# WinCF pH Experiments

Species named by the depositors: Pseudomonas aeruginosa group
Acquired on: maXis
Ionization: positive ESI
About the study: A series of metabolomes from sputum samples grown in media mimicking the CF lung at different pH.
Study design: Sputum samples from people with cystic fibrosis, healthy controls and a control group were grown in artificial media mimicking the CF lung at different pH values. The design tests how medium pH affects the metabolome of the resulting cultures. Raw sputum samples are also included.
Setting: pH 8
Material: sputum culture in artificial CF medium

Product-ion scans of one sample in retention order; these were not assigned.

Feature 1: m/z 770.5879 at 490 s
107.8901[4];120.9714[4];
123.0807[4];125.0029[4];
164.0083[11];179.1349[4];
184.0711[100];184.1716[4];
185.0738[9];341.2996[8];
381.2918[4];627.5236[12];
628.5385[10];629.5433[5];
630.5616[5];631.5590[9];
632.5620[5];632.6365[4];
709.4913[4];759.5961[4];
768.5663[4];770.5981[12]

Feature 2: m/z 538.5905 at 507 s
126.0628[9];153.1315[10];
163.1442[9];173.0239[11];
222.1153[9];230.2496[10];
239.2429[11];268.2585[9];
282.3541[10];284.2847[9];
286.3130[9];327.3242[10];
372.2869[9];397.3618[27];
478.2781[9];480.5806[9];
481.5005[9];495.5553[8];
497.5930[10];520.5762[18];
536.5749[36];538.5920[100]

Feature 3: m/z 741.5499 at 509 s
141.0912[12];146.9860[11];
164.0037[10];184.0718[100];
185.0743[9];186.0166[12];
186.0735[10];263.2360[16];
288.7466[10];313.2882[10];
321.7418[11];384.4164[10];
558.4829[27];559.4888[14];
599.5042[45];600.5099[14];
603.5322[70];603.6234[17];
604.5363[28];666.5227[10];
682.4704[15];683.4901[10]

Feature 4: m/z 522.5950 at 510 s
111.1166[15];135.0056[14];
138.1015[12];183.0732[15];
184.0734[13];201.1929[15];
213.0991[18];232.0692[19];
241.1933[12];254.2767[23];
255.2888[12];270.3131[12];
282.2931[16];299.0652[15];
311.2952[11];339.2885[14];
361.3609[13];377.2901[13];
464.5219[14];507.3965[14];
520.5880[15];522.5976[100]

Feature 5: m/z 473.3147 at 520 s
125.0934[10];136.0877[10];
136.1085[12];147.1083[12];
153.0515[40];154.0598[11];
155.0656[10];171.0706[31];
185.1574[10];195.1395[12];
205.1531[12];222.0435[10];
229.0920[11];249.0673[16];
275.1251[11];305.1250[57];
361.1916[100];362.1913[39];
379.1945[10];398.2006[10];
403.2063[11];425.3152[10]

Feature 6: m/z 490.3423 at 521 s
111.1182[7];121.0644[7];
145.0995[6];213.1416[9];
220.2195[7];249.0648[6];
250.1180[6];273.1929[6];
279.2021[7];289.2116[7];
305.1273[24];306.1307[11];
356.0246[6];361.1902[100];
362.1923[31];362.8836[6];
405.4885[8];408.3716[6];
417.2515[55];418.2598[17];
420.7440[6];476.3264[7]

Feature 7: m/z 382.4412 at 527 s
97.1017[10];107.0849[13];
111.1210[9];115.0591[12];
121.0608[18];121.1015[16];
122.1041[18];123.1166[9];
130.1661[20];137.0572[10];
145.1005[11];149.1292[12];
158.1987[12];171.1209[14];
181.1180[11];209.1885[14];
215.9556[13];219.1515[12];
270.3176[9];380.3409[10];
380.4171[10];382.4403[100]

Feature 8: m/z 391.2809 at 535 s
119.0889[15];121.0273[8];
148.1735[9];149.0212[100];
149.0580[10];150.0269[13];
152.1119[8];162.9406[11];
166.0587[9];167.0309[9];
215.8755[7];243.1722[8];
254.1742[7];262.0044[11];
267.1648[9];278.2796[10];
321.0919[8];322.3540[7];
335.2212[8];389.2386[20];
389.3962[12];391.2859[8]

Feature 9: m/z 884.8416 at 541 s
101.1146[12];161.1121[10];
184.0702[23];185.0814[12];
261.1318[11];263.1984[10];
265.1102[11];267.1950[11];
283.0150[13];283.0633[10];
454.4919[11];492.8872[11];
494.5647[100];495.3012[16];
495.5668[19];537.1036[12];
545.3306[10];550.5420[10];
566.2495[11];643.2966[15];
824.5718[19];881.7432[10]

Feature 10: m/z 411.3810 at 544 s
109.0995[100];119.0802[39];
124.9979[60];131.0840[39];
135.1017[36];136.0599[28];
137.1309[29];161.0684[49];
161.1265[30];162.0462[39];
163.0016[30];175.1426[27];
184.0727[81];193.1565[36];
196.1239[35];270.3095[30];
277.2461[35];298.1333[33];
307.2007[30];313.1908[41];
351.2998[31];409.3689[31]

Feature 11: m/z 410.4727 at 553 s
95.0868[10];123.0812[10];
125.0054[13];127.0738[12];
129.0534[11];146.0765[14];
173.0948[13];179.1862[9];
184.0730[28];186.2147[9];
205.1541[9];213.1631[10];
214.2499[11];228.2785[8];
264.2661[11];264.3177[9];
265.2662[13];340.7190[13];
348.2269[10];349.2328[10];
408.3631[10];410.4716[100]

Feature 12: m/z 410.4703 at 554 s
111.0767[7];113.9993[7];
125.0044[7];149.1288[8];
158.1507[9];158.1857[7];
180.0890[7];184.0709[22];
185.0722[12];187.1160[7];
208.1111[12];214.2465[7];
221.2274[7];242.2840[7];
249.1327[7];264.2693[22];
266.2890[7];329.0490[9];
349.1801[8];391.3531[9];
408.4694[7];410.4728[100]

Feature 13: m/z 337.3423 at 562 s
91.0535[94];103.0540[68];
109.1062[74];110.0645[61];
112.0714[70];112.1051[94];
130.1205[65];133.0735[94];
137.1236[77];142.1573[99];
173.0937[83];184.1630[83];
242.2427[80];255.1444[78];
265.0663[58];269.1141[70];
270.3122[77];285.2125[59];
296.1405[100];299.8030[68];
320.3437[84];321.1304[65]

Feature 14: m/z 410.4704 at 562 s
95.0864[5];109.0989[3];
124.9780[3];125.1047[5];
148.9781[4];164.9133[3];
175.1428[3];184.0724[9];
187.2299[3];214.2502[4];
215.2560[3];242.2802[5];
243.2841[3];246.8784[4];
258.2697[3];264.2716[3];
268.3004[4];309.7216[4];
328.8864[3];340.7252[3];
385.0509[3];410.4703[100]

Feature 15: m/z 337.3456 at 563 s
109.0958[80];116.1164[98];
134.0940[68];135.1111[75];
137.1334[85];147.0965[72];
159.1118[62];165.1125[68];
172.1697[100];173.0864[69];
175.0954[62];199.9818[69];
204.1751[85];213.1072[60];
216.0831[78];222.1090[74];
227.0600[62];231.8203[89];
244.1717[75];245.0951[97];
251.8253[78];270.2706[83]

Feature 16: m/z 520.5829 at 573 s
95.0809[18];139.1103[19];
166.0851[37];226.2498[18];
242.2845[21];254.2855[37];
264.2714[19];265.2752[19];
270.3177[39];272.2957[19];
362.3935[23];377.3020[18];
407.2399[42];408.2470[18];
422.1175[20];444.3549[18];
467.2404[18];471.4133[20];
478.3659[18];480.5140[20];
518.5687[25];520.5823[100]

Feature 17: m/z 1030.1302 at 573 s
217.0610[7];367.2077[7];
376.3257[10];418.2709[7];
494.3578[9];494.5663[100];
495.5717[37];496.5396[9];
511.5543[11];530.4305[7];
535.2623[9];536.5738[9];
540.5364[7];541.5305[9];
548.6545[8];555.3704[7];
614.6182[8];668.6034[7];
725.5497[8];780.5495[7];
782.5817[8];797.5463[7]

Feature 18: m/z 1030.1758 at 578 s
147.0575[9];172.0682[8];
173.0866[10];492.4099[9];
494.5207[8];494.5855[100];
494.6842[8];495.5902[46];
495.6627[8];496.5880[18];
498.3119[9];505.1066[8];
508.5929[7];510.5792[19];
522.6080[9];540.5826[8];
616.5807[7];644.7068[9];
709.5441[8];781.6112[8];
782.6174[9];783.6159[8]

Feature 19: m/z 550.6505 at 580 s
123.1283[9];133.0937[7];
141.1492[8];144.0833[7];
161.1364[9];228.2359[8];
239.1580[8];251.0739[7];
256.2726[7];268.3148[15];
282.3274[18];298.3118[8];
307.1206[11];363.1870[28];
364.1860[14];412.3938[8];
419.2469[28];475.3262[11];
492.5713[7];497.3009[47];
498.3054[8];550.6521[100]

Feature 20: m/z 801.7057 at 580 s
161.1036[3];168.9660[3];
184.0803[100];185.0827[11];
227.2200[4];252.2766[6];
264.2782[12];265.2809[5];
357.3704[4];444.3552[3];
510.5799[3];591.6113[4];
602.6135[14];603.6210[9];
603.6760[3];620.6252[9];
621.6302[4];622.6342[3];
661.6495[4];663.6584[3];
782.6856[3];788.6448[3]

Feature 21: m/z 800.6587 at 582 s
184.0724[100];185.0735[8];
227.1955[4];264.2670[21];
265.2695[6];282.2785[5];
342.7583[3];470.3648[3];
590.5856[14];602.5865[10];
603.5909[8];605.5978[3];
620.5996[12];621.4751[3];
621.6008[7];655.5831[3];
659.5950[4];661.6134[5];
738.5914[3];782.5719[3];
783.6816[7];784.6486[4]

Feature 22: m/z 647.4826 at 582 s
107.0621[14];159.1173[14];
161.1347[11];170.0976[15];
207.9967[14];235.0251[14];
241.1502[13];252.2724[12];
264.2672[92];282.2794[19];
285.2444[12];305.1740[11];
319.2969[13];335.2171[13];
377.3597[11];379.2310[13];
482.5136[14];600.6140[14];
632.6221[12];645.4556[13];
645.5771[11];647.4890[100]

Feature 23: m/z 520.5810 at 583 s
95.0634[12];95.0867[12];
111.0873[13];137.0939[14];
156.0605[13];166.1004[12];
179.1382[13];268.2939[19];
272.2980[15];282.3104[14];
321.3391[12];391.3538[14];
422.3909[15];440.8083[12];
473.4264[14];475.3271[12];
480.5121[21];506.5722[15];
517.4208[12];517.4717[12];
518.5739[24];520.5809[100]

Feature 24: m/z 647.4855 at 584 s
133.0951[13];188.1021[15];
221.1511[13];224.7425[15];
237.1910[13];240.1514[17];
247.2419[15];252.2641[16];
253.2764[12];262.2556[22];
264.2675[100];264.3179[16];
265.2713[26];266.2865[15];
279.1673[12];282.2835[20];
328.3976[15];391.2352[14];
549.4793[13];613.4907[13];
645.6219[14];647.4880[32]

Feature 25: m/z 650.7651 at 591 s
112.1079[9];132.1219[8];
177.1182[8];184.1341[9];
211.2412[8];252.3149[24];
253.1308[9];264.3171[100];
265.3203[28];266.3233[9];
274.2720[8];282.3332[29];
283.3518[8];327.2028[8];
331.3948[8];394.4303[8];
428.3709[8];521.6022[8];
552.6343[11];647.7592[8];
648.8560[11];649.0928[8]

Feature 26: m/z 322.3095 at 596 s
97.0487[6];97.0898[6];
110.0611[14];124.0734[5];
126.0965[10];139.1150[6];
147.1211[6];148.0871[5];
149.0685[7];149.0976[5];
158.1086[8];195.0823[5];
207.1864[8];212.1196[5];
215.1062[8];260.0467[6];
265.1134[8];281.1635[5];
282.3146[5];319.8160[5];
320.2178[6];322.3097[100]

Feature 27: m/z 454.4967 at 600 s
132.1060[4];187.0349[10];
189.0106[4];198.2219[12];
202.2174[7];226.2500[14];
227.2516[10];230.2453[12];
240.2674[4];254.2835[22];
258.2776[10];259.2777[4];
268.3036[5];282.3147[10];
283.3203[5];338.3852[4];
419.1406[6];436.4868[21];
437.4900[4];438.4863[5];
452.5200[8];454.4972[100]

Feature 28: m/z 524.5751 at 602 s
155.0190[4];254.2825[19];
255.2808[5];268.2991[13];
270.2779[13];272.2913[4];
282.3123[23];283.2606[9];
283.3134[7];284.2941[4];
286.3155[7];288.3308[5];
296.3315[4];464.5149[7];
482.5337[8];491.5187[4];
506.5671[9];507.5667[4];
521.5768[4];522.5913[50];
522.6726[7];524.5741[100]

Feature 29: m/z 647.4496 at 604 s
124.0874[12];133.0860[11];
145.1029[9];161.1299[7];
211.0628[10];213.0773[30];
227.1269[10];252.2661[19];
264.2690[100];265.2706[22];
282.2773[35];351.2644[9];
496.5307[9];510.5636[9];
535.3262[12];597.5352[10];
632.6255[12];633.6684[8];
644.6053[17];645.5846[11];
645.6188[8];647.4537[72]

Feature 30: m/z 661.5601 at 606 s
124.1023[15];125.0932[12];
133.1057[12];205.0893[11];
205.1384[11];225.1043[20];
264.3053[19];285.2852[15];
311.3397[12];495.5027[12];
521.5302[25];521.6744[11];
523.4825[13];523.5469[11];
538.6588[11];539.6661[17];
549.4096[18];601.5311[15];
602.5331[12];658.5960[11];
659.5965[24];661.5591[100]

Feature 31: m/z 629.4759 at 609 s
105.0358[13];123.1145[13];
133.0813[12];151.1436[12];
153.1370[13];166.0982[12];
215.1153[11];231.0987[13];
264.2683[15];305.1330[13];
311.2574[12];313.2718[11];
317.2083[13];347.2192[16];
353.3392[11];368.2147[11];
373.2378[19];385.1894[13];
426.6719[12];588.3823[12];
627.5347[16];629.4734[100]

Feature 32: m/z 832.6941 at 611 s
125.0048[3];177.0490[4];
184.0736[100];185.0756[15];
214.1581[3];242.1902[3];
243.1718[3];283.0168[4];
295.1193[4];438.5055[5];
439.5110[10];447.3591[3];
482.5372[7];494.5708[4];
510.5599[8];510.6022[3];
538.6119[3];539.6269[4];
630.4715[3];652.6424[5];
670.6321[7];689.6435[3]

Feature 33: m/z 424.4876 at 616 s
97.1032[5];111.1148[5];
123.0792[5];124.0935[4];
125.1454[7];135.1141[6];
165.1210[5];166.9909[5];
168.1076[6];172.1679[5];
186.2286[5];205.0747[5];
205.1915[5];236.2431[5];
237.1085[7];242.2439[5];
247.2421[5];256.3036[8];
310.1712[5];382.3972[4];
422.3409[4];424.4893[100]

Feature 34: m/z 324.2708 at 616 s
98.0737[16];99.0150[13];
107.0664[11];135.1210[8];
137.0922[8];137.1271[8];
139.0402[9];154.0633[9];
173.1317[11];175.1516[10];
210.1270[9];230.1418[9];
235.1201[8];237.1147[8];
252.9224[11];263.1689[8];
282.0913[10];286.3204[11];
296.3017[10];305.9774[11];
322.3062[8];324.2719[100]

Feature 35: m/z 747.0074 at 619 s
125.1566[13];166.1313[13];
169.0833[13];184.1115[100];
185.1133[14];217.1168[12];
276.9399[11];320.2167[12];
337.3516[13];389.4666[15];
393.3802[11];508.6808[16];
585.7338[13];603.6601[13];
604.6716[29];605.6822[48];
606.6685[15];606.7056[23];
645.6818[11];744.8177[12];
744.9897[15];747.0096[36]

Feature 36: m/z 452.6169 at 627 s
95.1055[80];101.0828[68];
101.1286[68];109.1241[71];
133.0896[79];149.1640[84];
164.1846[100];175.0736[67];
200.1525[78];200.2453[87];
205.7801[70];209.7661[78];
211.1361[68];226.1285[95];
251.1716[86];289.2761[74];
317.2455[68];334.3572[71];
365.9439[70];389.4318[82];
395.4732[70];445.7979[88]

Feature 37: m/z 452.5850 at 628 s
101.0734[52];107.0983[59];
122.9030[59];124.1380[44];
149.0440[47];161.1078[45];
165.1857[46];167.1332[59];
171.0287[49];191.0528[47];
226.2828[100];230.2813[47];
240.2910[45];246.1069[48];
256.3088[50];258.3218[60];
283.3320[50];312.3765[52];
339.1523[45];354.3625[57];
411.5007[50];440.0052[45]

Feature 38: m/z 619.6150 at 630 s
102.0806[15];133.1057[12];
185.7962[13];264.3046[18];
265.2834[12];273.2492[12];
282.3208[23];313.3185[13];
315.1008[15];332.1033[13];
333.1121[43];335.1081[35];
336.1232[12];342.3541[12];
509.3542[12];521.2971[85];
522.3001[21];523.2988[23];
524.2980[21];577.3727[14];
605.9235[13];619.6125[100]

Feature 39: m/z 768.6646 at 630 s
91.0672[12];127.1656[13];
164.0308[28];165.0315[18];
184.1004[17];195.0307[19];
231.0130[12];269.2611[17];
285.1370[13];307.1272[18];
325.1338[16];341.3521[40];
342.3499[14];361.3213[12];
625.6153[25];625.6619[14];
626.6187[25];627.6256[100];
628.6271[29];629.6348[24];
723.6089[14];766.6713[16]

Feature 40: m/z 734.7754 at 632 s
125.0317[4];140.1109[5];
144.1803[4];153.1310[4];
160.1825[4];164.0526[6];
166.1732[4];184.1241[100];
185.1286[11];195.1848[4];
391.3195[4];469.5633[5];
482.6665[8];483.6666[4];
484.6752[4];496.4673[5];
510.7087[7];591.7272[7];
592.7198[6];598.6426[4];
619.7221[7];734.7669[11]

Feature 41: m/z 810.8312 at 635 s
125.0338[11];158.9494[6];
163.1577[6];176.1284[5];
181.8843[5];184.1251[100];
185.1315[11];186.1318[5];
208.0521[6];263.2237[5];
494.7454[5];508.7075[5];
510.8650[6];604.8017[5];
605.7032[6];616.7656[5];
619.7317[6];627.7438[7];
634.9189[7];749.7427[6];
808.8044[11];810.8270[15]

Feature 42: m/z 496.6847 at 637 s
111.1503[6];119.1167[4];
124.1440[5];152.1582[5];
165.2109[5];173.1648[5];
257.0320[5];271.2871[4];
403.8338[4];422.4699[4];
422.5160[7];471.0980[4];
478.6693[7];479.6692[5];
491.9943[6];493.7377[5];
494.0779[5];494.3625[4];
494.6725[89];494.7052[95];
494.7786[5];496.6850[100]

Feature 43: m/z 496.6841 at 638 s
97.1288[2];121.0964[2];
141.1687[2];149.0617[2];
154.9342[2];155.1495[2];
227.2444[2];325.0073[3];
331.3206[2];345.4179[2];
395.8304[2];467.0664[2];
478.5247[2];478.6667[12];
478.7325[2];479.6754[2];
490.6797[2];494.5565[2];
494.6729[48];494.7026[82];
494.8599[2];496.6862[100]

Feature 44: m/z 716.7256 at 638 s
91.0816[12];123.1511[12];
133.1209[12];184.1226[38];
306.3640[13];308.3760[12];
313.3586[20];339.3970[16];
442.3738[13];467.8445[12];
498.9363[13];508.7314[14];
510.7048[16];575.6652[98];
576.6758[27];577.1424[15];
577.6793[100];578.6835[44];
579.6963[20];605.7222[15];
710.8411[15];713.7115[13]

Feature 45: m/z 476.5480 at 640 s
67.0131[12];97.1132[9];
98.0854[11];123.1338[10];
158.9843[11];164.9523[10];
166.1135[10];169.1119[11];
175.1732[9];200.2327[9];
254.2460[10];256.2978[11];
267.1646[10];311.3076[9];
343.1932[9];345.3067[13];
433.2360[9];444.5136[11];
460.5236[11];471.6608[10];
474.4870[18];476.5472[100]

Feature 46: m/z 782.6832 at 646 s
124.1051[10];147.0011[15];
183.1166[11];184.0995[100];
279.1226[29];297.1380[52];
335.1920[15];336.1997[12];
353.2140[26];397.4844[12];
402.3385[15];409.2885[14];
410.2827[12];494.6011[14];
598.5782[11];645.6340[12];
722.5883[13];723.5976[21];
725.6686[11];780.7431[13];
780.9495[29];782.6769[17]

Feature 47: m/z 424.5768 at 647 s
102.0965[82];103.9368[92];
109.1279[76];125.1312[68];
130.1554[70];137.1694[85];
141.0907[74];144.1800[85];
150.1315[94];172.2182[88];
181.1367[74];196.2330[83];
203.2289[74];208.1703[68];
217.2601[100];225.1578[70];
262.9530[67];264.7971[100];
287.2499[68];349.2620[74];
389.9727[71];405.3387[85]

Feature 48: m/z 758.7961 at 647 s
119.0792[2];125.0346[3];
142.0439[2];147.0215[4];
170.7919[2];178.1496[2];
184.1270[100];185.1300[12];
186.1668[2];339.3990[3];
435.4748[2];446.5386[3];
482.6715[12];483.6657[3];
484.6681[3];502.4674[2];
510.7023[3];575.6634[2];
619.7105[5];697.7935[2];
756.7868[3];758.7889[4]

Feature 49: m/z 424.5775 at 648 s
81.9782[100];110.1084[95];
137.1374[78];138.1614[79];
148.0876[73];149.1734[76];
172.2148[96];183.2219[78];
190.1183[84];209.1757[66];
218.2755[71];226.2841[68];
228.2413[70];268.2280[66];
299.3160[78];314.1868[80];
323.3517[76];349.1212[85];
374.8385[68];376.2101[76];
401.3622[95];412.9395[70]

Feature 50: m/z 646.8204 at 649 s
110.1001[46];123.1531[41];
124.1214[81];125.1090[41];
127.1206[37];135.1563[34];
140.1360[39];170.1690[46];
177.1614[38];241.8678[57];
266.2584[37];267.1058[41];
283.2544[36];283.3448[39];
295.3394[38];299.0306[44];
329.3352[39];484.7518[40];
601.6412[39];602.9244[36];
644.8141[85];646.8162[100]

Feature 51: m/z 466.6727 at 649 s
99.0127[8];118.1203[7];
129.1597[8];163.1957[9];
165.1368[6];171.1354[8];
184.2327[7];193.2206[7];
195.1516[10];207.1823[9];
212.2553[7];217.2254[7];
225.1195[7];287.2606[8];
375.3819[7];391.3843[7];
397.2865[7];464.4714[10];
464.6588[55];466.6737[100]

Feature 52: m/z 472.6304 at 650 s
109.1344[100];130.1353[45];
133.0322[36];150.1440[57];
172.1773[45];199.2303[43];
207.1623[41];223.2145[39];
230.2312[54];233.2608[50];
248.2231[37];305.3451[54];
344.2427[43];406.4250[40];
412.8995[43];420.1136[47];
425.4237[37];427.5053[47];
429.4684[46];443.6873[39];
469.6596[99];470.5169[61]

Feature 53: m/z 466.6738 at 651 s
59.9213[6];116.1238[6];
123.0762[6];124.1261[7];
151.1911[6];201.2392[7];
219.2758[6];222.7516[8];
252.2331[9];267.2072[6];
292.1678[8];294.0500[8];
375.6636[6];400.2646[9];
440.4983[6];450.6794[9];
464.5651[7];464.6566[49];
466.6750[100]

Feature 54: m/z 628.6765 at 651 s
95.1153[12];134.1393[13];
149.1155[15];155.1475[12];
177.1618[12];222.2534[14];
313.3706[31];341.4050[17];
454.8845[12];458.5257[11];
494.7756[18];511.7110[14];
522.7383[11];523.7651[12];
560.1622[13];560.2939[12];
560.6709[100];561.6757[68];
574.8917[13];583.6818[13];
625.8375[15];626.8125[16]

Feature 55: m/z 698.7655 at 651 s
156.1819[7];181.1021[18];
184.1293[8];208.1280[7];
209.1449[14];225.2839[7];
235.1287[13];242.9239[7];
253.1450[100];254.1488[27];
272.1684[8];307.2627[8];
309.2185[25];311.3832[13];
327.2368[17];328.2388[8];
328.3085[7];482.6726[11];
557.7744[8];560.6670[59];
561.6794[30];562.6758[15]

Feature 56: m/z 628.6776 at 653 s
110.1046[8];133.1236[9];
138.1502[9];145.1703[9];
163.1301[11];313.3709[12];
342.4164[9];388.6682[9];
441.2795[9];465.6591[8];
478.8274[10];487.6512[8];
495.6682[10];541.5270[9];
560.6690[100];560.8632[9];
561.6708[21];562.6890[16];
575.6850[8];606.6081[10];
612.7886[11];626.8085[10]

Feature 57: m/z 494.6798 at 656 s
111.1504[3];123.1524[4];
183.2257[3];187.0888[3];
294.7435[4];303.2379[3];
385.1338[3];434.4038[4];
445.4667[3];448.3499[3];
456.6857[4];466.0334[3];
478.1195[4];478.6799[12];
479.6858[3];487.9684[4];
490.5904[3];491.9643[4];
492.4605[3];492.6747[3];
492.7098[3];494.6801[100]

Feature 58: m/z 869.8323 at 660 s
124.1249[8];148.1306[4];
149.1134[5];150.1119[5];
165.1611[15];166.1460[7];
203.1827[5];204.1820[7];
205.1682[4];205.2068[3];
206.1638[4];206.1896[4];
207.1030[3];207.1561[3];
207.1861[100];207.2236[3];
208.1701[51];209.1675[39];
209.1983[11];210.1709[4];
210.1820[5];560.6765[5]

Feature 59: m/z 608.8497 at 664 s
54.0259[59];111.1226[55];
133.1239[100];151.1077[59];
195.8714[48];196.1887[50];
233.1331[54];239.2167[53];
299.1451[49];353.3129[50];
403.3882[49];492.6914[75];
494.6721[72];510.7106[59];
520.7374[96];520.7811[58];
590.7965[54];605.7055[55];
605.7677[95];606.7339[50];
606.8452[60];608.8475[75]

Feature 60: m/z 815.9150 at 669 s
151.1673[14];153.1266[14];
184.1252[100];185.1314[16];
186.1380[14];191.0798[19];
198.2472[16];208.0681[15];
307.3705[19];466.6709[26];
467.7100[16];509.7382[14];
510.7054[40];524.7136[24];
538.7477[20];604.7695[17];
616.7762[68];617.7833[31];
634.7958[42];635.8007[34];
796.9031[30];797.9230[24]

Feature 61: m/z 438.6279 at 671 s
107.1156[78];108.8634[100];
110.0928[61];112.1213[79];
122.0667[70];137.1702[97];
140.1183[58];149.1842[73];
153.1341[81];155.1532[75];
177.1148[60];200.2557[61];
204.0671[90];238.1910[60];
264.2776[75];275.1167[65];
278.0594[58];325.2212[58];
381.3218[61];436.0232[70];
436.2184[79];436.4966[57]

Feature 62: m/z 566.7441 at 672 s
87.0646[30];93.1017[31];
109.1233[78];111.1072[44];
206.9106[34];256.3172[49];
264.3236[56];265.3325[36];
282.3431[57];284.3557[59];
285.3562[58];338.2248[33];
342.3174[30];353.2542[32];
510.6721[42];520.6909[56];
523.7258[33];563.6615[33];
564.6714[77];564.7339[68];
564.7686[100];566.7432[64]

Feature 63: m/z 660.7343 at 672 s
93.9765[17];123.1122[18];
185.0116[20];195.1549[15];
235.1796[28];247.2545[19];
264.3221[42];269.2947[14];
283.2337[14];341.3837[17];
375.3355[17];376.9317[18];
380.4251[15];396.4260[15];
482.7272[14];510.6741[30];
551.4681[15];608.5460[20];
628.7347[16];657.7502[15];
658.7470[91];660.7365[100]
